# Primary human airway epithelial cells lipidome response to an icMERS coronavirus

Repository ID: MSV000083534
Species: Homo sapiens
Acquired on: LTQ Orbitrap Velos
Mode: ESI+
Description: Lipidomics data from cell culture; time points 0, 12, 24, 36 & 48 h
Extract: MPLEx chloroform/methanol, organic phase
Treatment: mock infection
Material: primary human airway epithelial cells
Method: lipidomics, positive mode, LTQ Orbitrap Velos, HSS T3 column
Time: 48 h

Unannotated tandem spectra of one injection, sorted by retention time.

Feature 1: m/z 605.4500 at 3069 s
135.0632   10 | 149.0692   7 | 151.1109   6 | 163.1172   5 | 164.1274   5 | 165.1852   6
177.1726   5 | 195.1632   5 | 247.2200   15 | 248.2833   23 | 249.3114   5 | 265.1960   100
266.1972   79 | 267.1895   23 | 304.3386   7 | 321.2697   43 | 322.3087   37 | 323.2862   15
529.5327   5 | 530.6169   31 | 531.6666   13 | 547.5639   6 | 548.6421   6 | 549.4729   9
587.6002   12 | 588.5621   4

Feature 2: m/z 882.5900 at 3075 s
283.0604   10 | 286.9845   100 | 288.0593   13 | 577.6080   78 | 578.3428   7 | 598.4067   4
623.6676   29 | 806.7703   6 | 822.6250   4 | 824.7432   6 | 864.8097   14

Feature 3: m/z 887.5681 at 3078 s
283.0182   100 | 284.0215   31 | 285.0226   20 | 603.5292   5 | 604.5366   6 | 605.5397   21
627.5298   6

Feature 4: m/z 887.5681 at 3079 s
283.0086   32 | 284.0249   10 | 285.0962   7 | 604.6815   5 | 605.6029   15 | 625.6276   6
626.6879   7 | 627.6251   100 | 869.6846   8

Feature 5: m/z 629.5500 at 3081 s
272.3074   7 | 339.2903   43 | 340.2812   100 | 341.3090   66 | 611.6190   10

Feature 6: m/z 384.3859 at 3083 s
103.1351   16 | 156.1955   4 | 170.1867   5 | 175.1718   14 | 198.2112   8 | 226.2815   10
324.3625   6 | 337.1859   19 | 354.4326   100 | 366.4278   81 | 367.4285   12

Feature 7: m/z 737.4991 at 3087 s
184.0321   84 | 185.0325   16 | 552.5779   24 | 596.6980   16 | 639.0099   4 | 639.6420   18
677.7073   6 | 678.7722   10 | 679.5955   100 | 694.7394   5 | 719.0490   6 | 719.7448   15

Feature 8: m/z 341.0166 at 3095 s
91.0574   2 | 324.9861   38 | 341.0171   100

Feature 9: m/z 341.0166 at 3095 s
73.0434   5 | 325.0047   100 | 325.8612   5 | 327.0343   4

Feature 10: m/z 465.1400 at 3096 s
120.0292   5 | 125.8892   5 | 135.8560   5 | 149.0442   23 | 150.0427   7 | 239.0342   5
324.9830   12 | 341.0050   16 | 343.0160   21 | 344.0144   45 | 359.0283   6 | 360.0269   20
361.0242   50 | 362.0252   100 | 423.1894   6 | 432.0858   36 | 455.4095   7

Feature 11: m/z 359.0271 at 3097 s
211.0905   4 | 247.1882   5 | 266.1831   6 | 269.2862   10 | 282.0558   5 | 283.1629   4
287.0984   4 | 341.1572   100 | 342.2047   16 | 343.2285   6 | 344.9510   5

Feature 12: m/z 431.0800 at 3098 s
149.0446   29 | 151.0413   10 | 167.0552   12 | 169.0518   4 | 225.0424   5 | 326.9835   4
341.0177   7 | 342.0173   6 | 343.0148   39 | 359.0277   18 | 360.0284   16 | 361.0253   100
431.0856   9

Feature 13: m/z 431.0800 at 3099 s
341.0521   16 | 342.0589   15 | 343.0412   100 | 361.0346   4

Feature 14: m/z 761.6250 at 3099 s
184.0243   67 | 185.0910   7 | 281.1325   5 | 283.1356   5 | 506.2835   5 | 523.3999   5
575.6887   14 | 576.5967   100 | 577.3118   5 | 620.7414   43 | 703.8723   8 | 743.6638   8
744.7062   6

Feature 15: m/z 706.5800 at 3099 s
184.0730   100 | 185.0766   34 | 186.0773   28

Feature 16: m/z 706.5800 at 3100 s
184.0808   100 | 185.0443   36 | 186.0737   24 | 687.6874   9 | 688.6920   14

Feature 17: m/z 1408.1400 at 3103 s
703.7123   70 | 704.6962   100 | 705.6895   38 | 718.7428   4 | 886.7727   42 | 887.7756   71
888.7560   37

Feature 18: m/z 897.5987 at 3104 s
194.1066   13 | 227.2346   22 | 284.3425   27 | 349.2932   10 | 377.1620   15 | 440.2557   15
511.5452   11 | 521.6086   16 | 525.4724   10 | 567.3554   11 | 583.9036   10 | 628.7160   11
635.6267   20 | 637.7534   89 | 656.7305   18 | 673.6679   17 | 703.7345   61 | 707.4468   14
734.8767   18 | 743.7572   14 | 756.7450   35 | 758.9257   14 | 759.8033   12 | 761.9651   8
766.7642   18 | 780.6993   100 | 798.7787   10 | 826.1147   9 | 837.1735   39 | 837.8351   26
838.8374   9 | 840.2891   20 | 852.6506   11 | 854.8594   14 | 861.9553   16 | 879.8452   84

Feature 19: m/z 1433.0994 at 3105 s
703.6967   61 | 730.6634   80 | 744.6918   9 | 912.8689   5 | 913.7515   100

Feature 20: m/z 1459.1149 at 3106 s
703.6977   48 | 756.6681   81 | 770.7124   8 | 939.7411   100

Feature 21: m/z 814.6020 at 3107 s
184.0325   26 | 627.5969   11 | 628.6706   12 | 629.7262   100 | 673.9836   5 | 756.6859   7
796.6132   8

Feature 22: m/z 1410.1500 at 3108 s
703.6941   48 | 704.7020   97 | 705.6808   100 | 706.6530   85 | 707.6261   29 | 718.7124   4
720.6968   5 | 886.7311   10 | 887.7596   46 | 888.7839   79 | 889.7416   79 | 890.8014   40

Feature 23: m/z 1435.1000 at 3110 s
703.7184   44 | 704.7228   55 | 705.6934   18 | 730.6326   50 | 731.6603   75 | 732.6835   29
744.6659   5 | 745.7769   10 | 913.7822   64 | 914.7599   100 | 915.7394   43

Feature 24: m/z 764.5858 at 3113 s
577.6133   13 | 578.6040   15 | 579.6136   100 | 623.5914   12 | 706.6589   67

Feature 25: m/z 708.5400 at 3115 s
184.0731   100 | 185.0767   25 | 186.0774   10

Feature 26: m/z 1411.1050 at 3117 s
703.6649   5 | 704.7310   12 | 705.8298   13 | 706.6962   100 | 707.6775   16 | 708.6542   11
720.6705   13 | 889.7782   12 | 890.7710   18 | 891.7660   17 | 892.7406   6

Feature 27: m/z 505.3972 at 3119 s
137.1806   8 | 281.1271   5 | 343.1502   6 | 417.0632   8 | 429.3338   5 | 447.5305   9
459.8039   7 | 461.5418   5 | 469.5140   11 | 486.6631   4 | 487.5543   100 | 488.5516   13
496.7867   19

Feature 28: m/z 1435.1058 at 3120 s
706.6538   93 | 707.6578   40 | 720.6655   14 | 721.6656   6 | 730.6817   100 | 731.6617   47
744.7203   14 | 745.6915   6 | 889.7296   5 | 913.7399   7 | 914.7650   5 | 1377.2131   4
1378.2148   4

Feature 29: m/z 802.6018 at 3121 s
184.0679   33 | 503.3959   9 | 504.4191   11 | 603.7318   18 | 617.5413   27 | 619.6360   14
683.4695   15 | 743.6024   100 | 744.6442   10 | 784.7009   21 | 785.5780   11

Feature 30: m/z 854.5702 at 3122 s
233.1154   7 | 280.1363   7 | 308.1761   20 | 418.2521   5 | 455.3621   7 | 471.5096   9
474.4377   8 | 536.6005   7 | 552.6494   8 | 562.8752   9 | 585.7169   9 | 600.7465   11
602.1520   8 | 614.6046   8 | 640.6919   8 | 652.6918   7 | 665.3556   6 | 667.6688   5
669.6892   7 | 695.7307   8 | 706.6429   14 | 709.5748   15 | 728.6675   12 | 735.6053   14
742.2201   11 | 760.8066   8 | 761.7098   7 | 767.6331   19 | 778.7119   11 | 779.5244   21
794.7256   45 | 795.8484   8 | 796.8488   16 | 823.1057   19 | 836.6407   36 | 837.7361   100

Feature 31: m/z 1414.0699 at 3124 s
706.7043   82 | 707.6721   100 | 708.6416   27 | 720.6829   11 | 721.7151   14 | 889.7975   4
890.7622   6

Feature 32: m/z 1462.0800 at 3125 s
706.6444   81 | 720.6801   12 | 730.6851   6 | 731.6654   7 | 756.0876   4 | 756.7069   100
770.6937   15 | 939.7767   7 | 1403.2355   6

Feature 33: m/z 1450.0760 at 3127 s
706.6710   83 | 720.6617   11 | 744.6597   100 | 758.6898   13 | 889.8406   6 | 927.8369   5
1391.2831   6

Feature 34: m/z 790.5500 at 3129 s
603.6792   12 | 604.7024   19 | 605.6244   100

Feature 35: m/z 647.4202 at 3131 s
339.2887   6 | 340.2921   9 | 479.2335   8 | 535.2960   61 | 591.3586   100 | 647.4214   73

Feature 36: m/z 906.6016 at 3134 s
233.1658   7 | 269.1404   8 | 286.9717   100 | 304.9603   7 | 348.3837   9 | 355.1780   19
429.2227   23 | 470.6849   8 | 523.7045   8 | 554.3839   9 | 555.5234   10 | 603.5498   17
641.0359   8 | 646.8262   41 | 647.7076   10 | 651.4901   13 | 657.7980   12 | 661.5527   15
665.7159   13 | 706.8356   15 | 707.7583   29 | 722.7985   10 | 728.8055   13 | 729.8011   7
746.8639   10 | 754.0537   8 | 788.7234   6 | 790.0321   10 | 801.7168   7 | 812.8864   7
847.0452   30 | 847.7977   8 | 848.7363   24 | 888.1614   15 | 889.0446   36 | 889.9426   23

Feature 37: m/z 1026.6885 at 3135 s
522.6591   17 | 540.6263   100 | 541.2921   5 | 702.6924   20 | 864.7141   42 | 1008.9270   4

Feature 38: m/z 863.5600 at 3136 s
421.4756   4 | 521.6271   8 | 579.2462   14 | 583.5002   9 | 601.6808   4 | 603.7350   100
622.5430   6 | 678.7549   22 | 680.5887   4 | 708.7256   4 | 717.0404   6 | 721.6960   5
728.8800   5 | 732.7539   12 | 733.6437   4 | 740.6140   5 | 746.9597   6 | 778.7256   13
787.8213   8 | 790.8966   4 | 803.3888   4 | 805.7515   6 | 844.9697   7 | 845.7876   53
846.7018   5 | 855.0212   7

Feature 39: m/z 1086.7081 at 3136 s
582.6886   21 | 600.6952   100 | 762.6418   38 | 924.0508   7 | 924.8627   30 | 1068.8435   11

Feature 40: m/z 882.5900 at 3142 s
231.7482   11 | 306.3202   12 | 322.1725   10 | 324.3547   7 | 371.3434   7 | 520.6931   7
561.9095   16 | 600.6360   13 | 603.6296   25 | 622.8344   8 | 627.5781   13 | 634.4694   9
655.4908   12 | 673.7139   10 | 679.4998   7 | 688.4138   18 | 707.5225   8 | 708.7367   13
726.8181   13 | 733.5494   7 | 739.3906   9 | 769.6985   7 | 771.1622   7 | 789.5042   17
795.6320   30 | 806.8650   35 | 822.7706   30 | 823.4255   18 | 824.6425   37 | 835.0507   7
836.6246   8 | 847.5613   7 | 852.9370   7 | 860.8666   15 | 864.6819   100 | 871.0897   12
